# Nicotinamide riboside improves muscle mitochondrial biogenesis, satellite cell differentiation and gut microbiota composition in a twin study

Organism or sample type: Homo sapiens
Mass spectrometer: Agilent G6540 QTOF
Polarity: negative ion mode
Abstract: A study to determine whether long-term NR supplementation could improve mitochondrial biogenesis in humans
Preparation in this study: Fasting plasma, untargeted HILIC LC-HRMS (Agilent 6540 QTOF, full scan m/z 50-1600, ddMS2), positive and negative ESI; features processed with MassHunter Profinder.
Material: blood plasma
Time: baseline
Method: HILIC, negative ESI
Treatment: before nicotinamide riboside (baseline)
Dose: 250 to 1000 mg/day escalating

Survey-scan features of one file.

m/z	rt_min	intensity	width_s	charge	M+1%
587.006	11.22	1.3e3	10	-	-
602.997	11.22	1.2e3	38	-	-
460.993	11.22	1.2e3	17	-	-
356.994	11.23	1.5e3	31	-	-
522.997	11.23	1.3e3	18	-	-
540.989	11.23	1.2e3	10	-	-
318.986	11.25	1.5e3	28	-	-
487.000	11.25	1.4e3	4	-	-
400.994	11.25	1.3e3	28	-	-
526.997	11.25	1.3e3	9	-	-
316.988	11.25	1.2e3	7	-	-
626.999	11.27	1.3e3	36	-	-
494.988	11.29	1.3e3	15	-	-
524.995	11.29	1.3e3	34	-	-
426.987	11.29	1.3e3	12	-	-
308.995	11.30	1.5e3	5	-	-
544.987	11.30	1.3e3	9	-	-
376.990	11.31	2.0e3	33	-	-
448.997	11.31	1.2e3	20	-	-
194.989	11.32	3.4e3	22	-	-
550.996	11.32	1.4e3	84	-	-
454.997	11.33	1.3e3	30	-	-
366.989	11.33	1.2e3	11	-	-
354.990	11.34	1.3e3	4	-	-
624.999	11.34	1.3e3	57	-	-
456.996	11.34	1.3e3	10	-	-
294.985	11.35	2.7e3	46	-	-
675.000	11.35	1.3e3	15	-	-
506.992	11.35	1.3e3	8	-	-
324.992	11.36	1.7e3	19	-	-
390.998	11.36	1.6e3	48	-	-
452.995	11.36	1.2e3	22	-	-
468.991	11.37	1.2e3	12	-	-
444.981	11.38	1.4e3	14	-	-
548.999	11.38	1.4e3	40	-	-
416.999	11.38	1.2e3	9	-	-
350.992	11.39	1.8e3	76	-	-
540.995	11.41	1.3e3	62	-	-
386.992	11.41	1.3e3	34	-	-
380.994	11.42	1.3e3	20	-	-
384.993	11.42	1.3e3	40	-	-
487.003	11.42	1.3e3	4	-	-
630.999	11.43	1.4e3	40	-	-
582.995	11.43	1.4e3	29	-	-
406.994	11.43	1.4e3	69	-	-
502.996	11.43	1.2e3	21	-	-
490.995	11.44	1.5e3	37	-	-
256.987	11.45	1.2e3	20	-	-
442.995	11.46	1.4e3	43	-	-
314.991	11.47	1.6e3	54	-	-
516.997	11.47	1.5e3	73	-	-
444.986	11.47	1.4e3	6	-	-
546.999	11.48	1.5e3	20	-	-
693.004	11.48	1.3e3	11	-	-
470.995	11.50	1.3e3	20	-	-
526.996	11.50	1.3e3	42	-	-
318.986	11.52	1.6e3	8	-	-
544.991	11.52	1.4e3	15	-	-
280.985	11.53	1.5e3	4	-	-
654.999	11.53	1.4e3	48	-	-
616.999	11.54	1.3e3	54	-	-
522.997	11.55	1.7e3	51	-	-
372.997	11.55	1.4e3	4	-	-
675.005	11.55	1.3e3	14	-	-
368.989	11.55	1.3e3	53	-	-
312.992	11.55	1.2e3	21	-	-
699.001	11.55	1.2e3	39	-	-
414.997	11.56	1.5e3	39	-	-
506.998	11.57	1.3e3	25	-	-
418.996	11.60	1.3e3	20	-	-
402.996	11.60	1.2e3	13	-	-
458.993	11.61	1.5e3	61	-	-
394.989	11.61	1.3e3	4	-	-
599.002	11.61	1.3e3	45	-	-
534.998	11.62	1.4e3	44	-	-
446.994	11.62	1.3e3	45	-	-
605.000	11.62	1.3e3	81	-	-
566.996	11.62	1.2e3	20	-	-
416.998	11.62	1.2e3	15	-	-
490.994	11.63	1.4e3	48	-	-
400.993	11.64	1.6e3	20	-	-
423.000	11.64	1.3e3	10	-	-
514.999	11.64	1.3e3	48	-	-
268.987	11.65	1.7e3	48	-	-
280.985	11.65	1.2e3	10	-	-
374.992	11.66	2.0e3	53	-	-
344.986	11.66	1.4e3	13	-	-
450.995	11.66	1.3e3	36	-	-
338.997	11.66	1.3e3	20	-	-
554.997	11.67	1.4e3	45	-	-
356.997	11.67	1.3e3	7	-	-
352.989	11.67	1.2e3	6	-	-
500.995	11.68	1.4e3	60	-	-
376.989	11.70	1.8e3	24	-	-
342.992	11.70	1.3e3	4	-	-
705.002	11.70	1.2e3	47	-	-
390.996	11.71	1.4e3	6	-	-
307.000	11.71	1.3e3	4	-	-
574.995	11.71	1.2e3	16	-	-
268.989	11.72	1.5e3	4	-	-
